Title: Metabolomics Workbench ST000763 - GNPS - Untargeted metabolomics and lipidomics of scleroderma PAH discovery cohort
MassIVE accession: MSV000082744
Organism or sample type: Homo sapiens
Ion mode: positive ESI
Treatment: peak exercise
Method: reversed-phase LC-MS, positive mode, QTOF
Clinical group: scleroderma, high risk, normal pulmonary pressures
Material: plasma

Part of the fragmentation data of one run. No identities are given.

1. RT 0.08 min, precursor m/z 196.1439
* 69.9589 -> 12;
* 71.9390 -> 8;
* 73.0278 -> 7;
* 102.1253 -> 5;
* 112.0476 -> 31;
* 113.9462 -> 89;
* 127.0773 -> 5;
* 131.9562 -> 6;
* 137.0405 -> 5;
* 137.1047 -> 6;
* 151.0892 -> 7;
* 154.0894 -> 43;
* 154.9709 -> 100;
* 179.0817 -> 9

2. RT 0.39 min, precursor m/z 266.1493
* 84.0781 -> 25;
* 115.0695 -> 23;
* 123.0138 -> 35;
* 123.0497 -> 39;
* 164.9953 -> 40;
* 165.0975 -> 23;
* 182.0453 -> 27;
* 182.0843 -> 49;
* 183.1028 -> 49;
* 224.0939 -> 65;
* 224.1282 -> 100;
* 224.1675 -> 25;
* 231.1457 -> 40;
* 249.1634 -> 50

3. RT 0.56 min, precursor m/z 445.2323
* 59.0627 -> 21;
* 280.9294 -> 1;
* 280.9607 -> 3;
* 296.9904 -> 4;
* 316.1882 -> 2;
* 324.9490 -> 2;
* 338.9043 -> 2;
* 340.9815 -> 2;
* 341.0191 -> 2;
* 384.9373 -> 2;
* 400.9181 -> 2;
* 428.3034 -> 3;
* 428.3219 -> 1;
* 445.2305 -> 100

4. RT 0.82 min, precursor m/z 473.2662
* 59.0630 -> 22;
* 102.1282 -> 1;
* 357.1496 -> 1;
* 390.2115 -> 1;
* 413.2650 -> 3;
* 473.2637 -> 100

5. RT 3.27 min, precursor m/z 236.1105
* 98.9767 -> 22;
* 113.0607 -> 26;
* 152.0443 -> 11;
* 152.0837 -> 10;
* 153.0674 -> 10;
* 158.0121 -> 33;
* 159.0634 -> 100;
* 179.1028 -> 6;
* 180.1103 -> 18;
* 194.0917 -> 21;
* 194.1283 -> 21;
* 201.1076 -> 7;
* 219.1158 -> 21;
* 236.1110 -> 74

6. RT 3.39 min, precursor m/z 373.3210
* 88.1142 -> 14;
* 102.0618 -> 9;
* 111.0445 -> 10;
* 112.0493 -> 8;
* 113.0480 -> 8;
* 129.0539 -> 26;
* 130.0573 -> 25;
* 131.0593 -> 17;
* 147.0652 -> 9;
* 260.1921 -> 9;
* 263.2368 -> 9;
* 271.9388 -> 30;
* 356.1116 -> 47;
* 373.3165 -> 100

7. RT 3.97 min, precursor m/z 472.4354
* 60.0841 -> 2;
* 100.1129 -> 2;
* 101.1131 -> 2;
* 102.1285 -> 100;
* 301.1400 -> 2;
* 315.1847 -> 1;
* 413.2645 -> 72;
* 414.2693 -> 31;
* 472.4340 -> 59

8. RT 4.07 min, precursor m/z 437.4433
* 71.0880 -> 3;
* 88.1129 -> 54;
* 113.1331 -> 4;
* 149.0227 -> 66;
* 150.0260 -> 27;
* 167.0333 -> 11;
* 168.0379 -> 4;
* 262.1499 -> 5;
* 279.1595 -> 9;
* 280.1584 -> 9;
* 350.3394 -> 10;
* 391.2838 -> 12;
* 392.2856 -> 100;
* 437.4427 -> 39

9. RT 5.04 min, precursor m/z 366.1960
* 88.1130 -> 43;
* 127.0875 -> 2;
* 181.0607 -> 3;
* 201.0452 -> 10;
* 223.1067 -> 5;
* 279.0925 -> 100;
* 279.1802 -> 2;
* 282.1784 -> 4;
* 283.1313 -> 2;
* 283.1737 -> 3;
* 324.1898 -> 3;
* 331.2456 -> 3;
* 349.2906 -> 3;
* 366.2001 -> 39

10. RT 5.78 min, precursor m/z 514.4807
* 88.1131 -> 76;
* 329.2104 -> 2;
* 413.2654 -> 21;
* 514.4818 -> 100

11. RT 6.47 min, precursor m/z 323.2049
* 88.1142 -> 13;
* 127.0872 -> 9;
* 197.1298 -> 17;
* 222.1260 -> 18;
* 222.1601 -> 8;
* 236.1384 -> 12;
* 239.1516 -> 14;
* 240.1339 -> 14;
* 240.1655 -> 22;
* 262.9799 -> 32;
* 263.1488 -> 11;
* 281.1653 -> 8;
* 281.1978 -> 13;
* 323.2079 -> 100

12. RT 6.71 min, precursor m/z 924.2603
* 221.0822 -> 1;
* 223.0620 -> 1;
* 266.9977 -> 2;
* 281.0510 -> 4;
* 297.0805 -> 1;
* 341.0164 -> 6;
* 355.0687 -> 18;
* 371.0999 -> 16;
* 429.0865 -> 14;
* 445.1180 -> 10;
* 503.1048 -> 2;
* 519.1312 -> 2;
* 889.2280 -> 10;
* 924.2592 -> 100

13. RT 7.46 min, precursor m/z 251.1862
* 59.0511 -> 5;
* 102.1293 -> 16;
* 107.9670 -> 5;
* 121.0278 -> 12;
* 149.0230 -> 100;
* 149.0605 -> 4;
* 167.1026 -> 4;
* 168.0603 -> 4;
* 168.1152 -> 6;
* 168.1514 -> 4;
* 177.0525 -> 17;
* 205.0902 -> 8;
* 205.1223 -> 6;
* 233.1178 -> 10

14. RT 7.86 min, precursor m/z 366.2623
* 84.0836 -> 1;
* 88.1129 -> 46;
* 181.0585 -> 2;
* 201.0458 -> 10;
* 223.1080 -> 4;
* 265.1290 -> 1;
* 279.0925 -> 100;
* 279.1825 -> 1;
* 282.1809 -> 2;
* 283.1368 -> 1;
* 324.1918 -> 3;
* 331.2507 -> 1;
* 349.2920 -> 3;
* 366.2585 -> 10

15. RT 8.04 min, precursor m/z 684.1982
* 147.0661 -> 1;
* 207.0317 -> 2;
* 221.0840 -> 4;
* 266.9982 -> 2;
* 281.0496 -> 2;
* 295.1051 -> 1;
* 341.0186 -> 15;
* 355.0698 -> 9;
* 400.9821 -> 2;
* 429.0882 -> 22;
* 475.0039 -> 1;
* 489.0526 -> 1;
* 684.1993 -> 100

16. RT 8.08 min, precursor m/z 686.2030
* 221.0821 -> 2;
* 266.9997 -> 1;
* 281.0492 -> 1;
* 341.0145 -> 5;
* 342.0186 -> 3;
* 343.0156 -> 7;
* 355.0684 -> 3;
* 356.0686 -> 2;
* 357.0689 -> 5;
* 429.0870 -> 6;
* 430.0911 -> 5;
* 431.0857 -> 13;
* 635.3852 -> 3;
* 686.1982 -> 100

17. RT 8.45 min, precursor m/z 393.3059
* 57.0726 -> 3;
* 71.0874 -> 5;
* 113.1326 -> 3;
* 114.1358 -> 3;
* 121.0279 -> 3;
* 149.0232 -> 100;
* 150.0265 -> 95;
* 151.0282 -> 58;
* 167.0333 -> 12;
* 168.0375 -> 11;
* 169.0394 -> 10;
* 263.1529 -> 4;
* 280.1606 -> 7;
* 281.1632 -> 12

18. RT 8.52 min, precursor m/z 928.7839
* 102.1284 -> 7;
* 537.3945 -> 11;
* 538.3962 -> 14;
* 593.2563 -> 1;
* 817.5234 -> 2;
* 831.5283 -> 2;
* 847.5587 -> 1;
* 863.5938 -> 2;
* 868.5623 -> 1;
* 893.6362 -> 2;
* 928.7863 -> 100

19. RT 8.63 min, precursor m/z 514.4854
* 88.1132 -> 71;
* 102.1296 -> 2;
* 123.0924 -> 1;
* 301.1393 -> 3;
* 329.2069 -> 2;
* 402.0849 -> 1;
* 413.2648 -> 51;
* 497.3633 -> 2;
* 514.4810 -> 100

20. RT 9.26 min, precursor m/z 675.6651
* 360.3507 -> 11;
* 640.6236 -> 100;
* 658.6337 -> 2;
* 675.6641 -> 12

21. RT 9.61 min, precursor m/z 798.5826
* 113.1329 -> 2;
* 149.0228 -> 17;
* 167.0330 -> 7;
* 261.1465 -> 3;
* 279.1599 -> 8;
* 391.2832 -> 100;
* 408.3078 -> 4;
* 738.4180 -> 3;
* 747.5052 -> 2;
* 749.5046 -> 2;
* 798.5848 -> 37

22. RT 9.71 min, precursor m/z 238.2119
* 84.0822 -> 11;
* 88.1130 -> 100;
* 98.9763 -> 2;
* 112.0508 -> 5;
* 137.0340 -> 4;
* 137.0712 -> 3;
* 154.0606 -> 5;
* 154.0978 -> 6;
* 155.0812 -> 3;
* 179.0818 -> 4;
* 193.1604 -> 2;
* 196.1080 -> 10;
* 196.1443 -> 18;
* 221.1531 -> 10

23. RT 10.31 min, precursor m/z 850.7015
* 281.0494 -> 3;
* 295.0667 -> 11;
* 533.3321 -> 5;
* 547.3462 -> 24;
* 551.5002 -> 3;
* 577.5130 -> 4;
* 785.6106 -> 12;
* 787.5926 -> 4;
* 799.6273 -> 62;
* 803.6208 -> 2;
* 815.6581 -> 100;
* 817.6335 -> 8;
* 833.6683 -> 20;
* 850.6948 -> 96

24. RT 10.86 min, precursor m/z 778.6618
* 193.0155 -> 3;
* 221.0470 -> 17;
* 237.0418 -> 4;
* 461.2921 -> 6;
* 473.3290 -> 28;
* 489.3251 -> 4;
* 491.3385 -> 4;
* 713.5718 -> 4;
* 725.6079 -> 10;
* 731.5845 -> 3;
* 743.6194 -> 97;
* 760.6423 -> 3;
* 761.6309 -> 15;
* 778.6552 -> 100

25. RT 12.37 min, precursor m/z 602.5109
* 88.1134 -> 41;
* 212.1143 -> 1;
* 212.1385 -> 1;
* 217.1201 -> 1;
* 385.3195 -> 1;
* 480.8703 -> 1;
* 525.2210 -> 2;
* 537.2483 -> 1;
* 555.2554 -> 1;
* 585.3519 -> 1;
* 602.5146 -> 100

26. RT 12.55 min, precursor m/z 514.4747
* 88.1133 -> 70;
* 102.1292 -> 4;
* 116.1445 -> 1;
* 240.9485 -> 2;
* 271.9524 -> 3;
* 289.9717 -> 1;
* 402.0966 -> 2;
* 413.2648 -> 50;
* 429.2421 -> 1;
* 454.1721 -> 2;
* 454.2313 -> 2;
* 454.2404 -> 1;
* 456.3449 -> 1;
* 514.4822 -> 100

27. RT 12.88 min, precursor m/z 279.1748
* 88.1133 -> 45;
* 98.9761 -> 69;
* 121.0286 -> 5;
* 149.0231 -> 100;
* 158.0121 -> 4;
* 158.9965 -> 34;
* 159.0323 -> 48;
* 173.0508 -> 3;
* 201.0458 -> 33;
* 205.0851 -> 10;
* 218.9377 -> 2;
* 219.0170 -> 3;
* 219.0538 -> 15;
* 219.0896 -> 14

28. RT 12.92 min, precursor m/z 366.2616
* 88.1129 -> 69;
* 102.1278 -> 2;
* 181.0618 -> 2;
* 201.0468 -> 10;
* 223.1082 -> 3;
* 257.2105 -> 2;
* 263.0157 -> 2;
* 279.0931 -> 100;
* 279.1776 -> 2;
* 282.1806 -> 3;
* 324.1923 -> 2;
* 331.2512 -> 4;
* 349.2939 -> 2;
* 366.2618 -> 21

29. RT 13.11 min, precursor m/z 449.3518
* 59.0632 -> 100;
* 88.1136 -> 1;
* 102.1284 -> 4

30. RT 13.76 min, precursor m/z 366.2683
* 84.0826 -> 2;
* 88.1131 -> 65;
* 102.1287 -> 1;
* 181.0616 -> 1;
* 201.0450 -> 11;
* 223.1079 -> 3;
* 279.0931 -> 100;
* 279.1839 -> 2;
* 282.1809 -> 2;
* 313.2600 -> 1;
* 324.1916 -> 2;
* 331.2540 -> 4;
* 349.2804 -> 3;
* 366.2643 -> 15

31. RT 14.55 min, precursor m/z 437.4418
* 84.0833 -> 2;
* 88.1131 -> 100;
* 102.1273 -> 4;
* 149.0229 -> 7;
* 150.0269 -> 3;
* 256.9618 -> 3;
* 350.2181 -> 7;
* 350.3379 -> 13;
* 354.1826 -> 2;
* 354.2064 -> 3;
* 377.2446 -> 15;
* 392.2851 -> 6;
* 420.3170 -> 4;
* 437.4448 -> 81

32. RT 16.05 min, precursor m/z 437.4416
* 88.1131 -> 100;
* 102.1281 -> 4;
* 149.0233 -> 5;
* 150.0260 -> 3;
* 256.9618 -> 3;
* 336.2228 -> 1;
* 350.2138 -> 5;
* 350.3409 -> 13;
* 377.1989 -> 5;
* 377.2459 -> 10;
* 392.2886 -> 9;
* 396.2950 -> 1;
* 420.3191 -> 3;
* 437.4460 -> 77

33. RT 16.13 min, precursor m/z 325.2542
* 84.0817 -> 4;
* 88.1131 -> 100;
* 127.0857 -> 5;
* 196.1431 -> 6;
* 208.1691 -> 8;
* 223.1064 -> 11;
* 224.1065 -> 5;
* 224.1749 -> 4;
* 238.1565 -> 18;
* 242.1845 -> 14;
* 264.9925 -> 10;
* 265.9635 -> 5;
* 266.1872 -> 4;
* 308.2587 -> 4

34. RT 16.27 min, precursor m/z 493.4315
* 60.0836 -> 3;
* 102.1285 -> 100;
* 103.1316 -> 26;
* 476.2986 -> 1

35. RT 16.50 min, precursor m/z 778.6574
* 193.0152 -> 3;
* 221.0469 -> 19;
* 237.0416 -> 4;
* 461.2894 -> 6;
* 473.3281 -> 27;
* 489.3265 -> 3;
* 491.3403 -> 4;
* 713.5730 -> 4;
* 725.6075 -> 10;
* 731.5881 -> 4;
* 743.6191 -> 100;
* 760.6346 -> 3;
* 761.6276 -> 14;
* 778.6552 -> 95

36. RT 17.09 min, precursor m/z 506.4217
* 88.1128 -> 24;
* 102.1277 -> 6;
* 116.1435 -> 100;
* 471.2193 -> 2;
* 506.4171 -> 52

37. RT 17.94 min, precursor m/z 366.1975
* 84.0815 -> 2;
* 88.1127 -> 43;
* 180.1127 -> 4;
* 181.0595 -> 2;
* 201.0457 -> 11;
* 223.1063 -> 10;
* 243.8857 -> 3;
* 265.1291 -> 5;
* 279.0936 -> 100;
* 282.1822 -> 6;
* 283.1689 -> 3;
* 296.9105 -> 7;
* 324.1954 -> 2;
* 366.1967 -> 49

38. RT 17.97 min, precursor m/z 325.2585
* 84.0823 -> 12;
* 88.1135 -> 100;
* 127.0867 -> 8;
* 155.0818 -> 6;
* 181.0602 -> 6;
* 202.9830 -> 12;
* 208.1654 -> 13;
* 223.1075 -> 15;
* 224.1077 -> 14;
* 238.1546 -> 15;
* 242.1453 -> 6;
* 242.1904 -> 18;
* 308.2622 -> 6;
* 325.2626 -> 79

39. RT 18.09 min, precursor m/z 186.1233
* 59.0620 -> 10;
* 84.0830 -> 6;
* 84.9971 -> 12;
* 85.0420 -> 24;
* 85.0850 -> 12;
* 101.1083 -> 21;
* 103.0060 -> 12;
* 126.0217 -> 6;
* 126.0871 -> 5;
* 127.0850 -> 100;
* 145.0529 -> 9;
* 151.0715 -> 5;
* 168.0539 -> 9;
* 186.1243 -> 55

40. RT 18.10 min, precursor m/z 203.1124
* 82.9992 -> 100;
* 101.0090 -> 90;
* 101.9527 -> 17;
* 102.0933 -> 9;
* 102.1262 -> 11;
* 125.0276 -> 18;
* 128.9516 -> 11;
* 143.0193 -> 24;
* 143.0538 -> 83;
* 151.0703 -> 7;
* 160.0998 -> 7;
* 161.9652 -> 10;
* 173.1089 -> 7;
* 203.1086 -> 38

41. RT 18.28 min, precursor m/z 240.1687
* 84.0831 -> 8;
* 85.0408 -> 36;
* 127.0864 -> 100;
* 139.0844 -> 5;
* 149.0238 -> 4;
* 153.1050 -> 7;
* 156.0786 -> 5;
* 157.0975 -> 5;
* 180.9781 -> 13;
* 195.1201 -> 4;
* 198.0873 -> 17;
* 198.1235 -> 9;
* 223.1177 -> 7;
* 240.1686 -> 30

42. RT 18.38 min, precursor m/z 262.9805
* 82.9991 -> 42;
* 101.0090 -> 63;
* 101.9518 -> 7;
* 104.9926 -> 26;
* 143.0192 -> 56;
* 143.0548 -> 100;
* 162.0050 -> 10;
* 179.0543 -> 9;
* 180.9790 -> 8;
* 203.0381 -> 19;
* 203.0758 -> 53;
* 203.1122 -> 63;
* 221.1017 -> 9;
* 262.9812 -> 69
